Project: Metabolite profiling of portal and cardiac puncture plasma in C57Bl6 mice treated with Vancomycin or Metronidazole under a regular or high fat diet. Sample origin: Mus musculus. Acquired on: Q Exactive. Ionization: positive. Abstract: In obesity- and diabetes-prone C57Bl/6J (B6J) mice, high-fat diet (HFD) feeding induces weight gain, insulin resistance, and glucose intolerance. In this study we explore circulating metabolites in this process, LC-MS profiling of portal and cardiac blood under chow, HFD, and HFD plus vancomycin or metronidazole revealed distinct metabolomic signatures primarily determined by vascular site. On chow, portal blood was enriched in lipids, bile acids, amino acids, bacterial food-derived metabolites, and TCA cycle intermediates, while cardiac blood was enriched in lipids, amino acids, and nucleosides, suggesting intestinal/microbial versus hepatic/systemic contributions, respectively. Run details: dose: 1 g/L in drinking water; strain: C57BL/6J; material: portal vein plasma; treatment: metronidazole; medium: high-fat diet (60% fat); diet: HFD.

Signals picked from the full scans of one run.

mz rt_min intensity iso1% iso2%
249.204 1.89 6.0e5 - -
303.178 1.89 4.1e5 - -
401.250 1.89 3.4e5 - -
431.203 1.89 3.0e5 - -
326.119 1.89 2.4e5 - -
344.277 1.89 2.2e5 - -
508.205 1.89 2.2e5 - -
267.118 1.90 2.1e6 18 -
158.153 1.90 1.9e6 - -
336.308 1.90 1.3e6 26 -
118.064 1.90 1.1e6 - -
258.204 1.90 7.8e5 - -
100.075 1.90 6.6e5 - -
226.106 1.90 6.0e5 - -
358.145 1.90 6.0e5 - -
272.184 1.90 5.5e5 - -
387.199 1.90 3.2e5 - -
414.318 1.90 2.4e5 - -
393.162 1.90 5.7e5 - -
79.054 1.90 5.4e5 - -
473.271 1.90 3.6e5 - -
346.165 1.90 3.0e5 - -
101.023 1.90 2.3e5 - -
95.085 1.91 2.7e6 - -
232.153 1.91 1.7e6 - -
209.077 1.91 1.6e6 - -
258.168 1.91 1.4e6 16 -
313.160 1.91 8.7e5 - -
125.059 1.91 7.4e5 - -
133.064 1.91 5.3e5 - -
97.064 1.91 4.6e5 - -
207.100 1.91 3.7e5 - -
403.147 1.91 3.4e5 - -
387.235 1.91 3.2e5 - -
427.229 1.91 3.0e5 - -
336.323 1.91 2.8e5 - -
131.085 1.91 2.7e5 - -
111.080 1.91 2.7e5 - -
270.204 1.91 2.6e5 - -
257.163 1.91 2.6e5 - -
414.171 1.91 1.4e6 21 -
105.069 1.91 1.3e6 - -
81.069 1.91 1.3e6 - -
237.147 1.91 8.4e5 - -
257.137 1.91 7.4e5 - -
233.173 1.91 6.3e5 - -
359.203 1.91 4.1e5 - -
448.230 1.91 3.1e5 - -
159.990 1.91 2.5e5 - -
177.090 1.91 2.9e6 13 -
432.182 1.91 1.4e6 27 -
191.106 1.91 6.6e5 - -
219.121 1.91 5.2e5 - -
210.111 1.91 5.1e5 - -
347.157 1.91 5.1e5 - -
174.083 1.91 4.5e5 - -
259.146 1.91 3.9e5 - -
127.111 1.91 3.5e5 - -
183.137 1.91 2.8e5 - -
472.225 1.91 2.5e5 - -
639.967 1.91 2.5e5 - -
615.427 1.92 2.3e6 40 8
234.132 1.92 1.4e6 - -
294.189 1.92 1.2e6 - -
668.453 1.92 1.0e6 38 -
394.350 1.92 8.1e5 - -
408.365 1.92 7.9e5 33 -
247.189 1.92 6.6e5 - -
708.445 1.92 6.0e5 - -
166.085 1.92 5.5e5 - -
172.169 1.92 5.4e5 - -
149.095 1.92 5.1e5 - -
782.642 1.92 4.3e5 - -
422.381 1.92 4.1e5 - -
359.121 1.92 3.9e5 - -
299.145 1.92 3.4e5 - -
540.231 1.92 3.3e5 - -
344.130 1.92 2.8e5 - -
363.308 1.92 2.7e5 - -
200.091 1.92 2.6e5 - -
377.323 1.92 2.5e5 - -
330.261 1.92 2.4e5 - -
371.121 1.92 2.1e5 - -
389.151 1.92 1.9e6 22 21
755.553 1.92 1.7e6 58 13
253.118 1.92 9.3e5 - -
738.527 1.92 8.3e5 43 -
380.334 1.92 8.3e5 16 -
784.658 1.92 7.9e5 52 -
203.090 1.92 7.5e5 - -
205.106 1.92 6.7e5 - -
139.074 1.92 6.2e5 - -
263.147 1.92 6.0e5 - -
462.264 1.92 5.0e5 - -
256.225 1.92 4.5e5 - -
452.391 1.92 4.1e5 - -
377.168 1.92 4.0e5 - -
559.170 1.92 3.7e5 - -
344.093 1.92 3.5e5 - -
215.163 1.92 3.5e5 - -
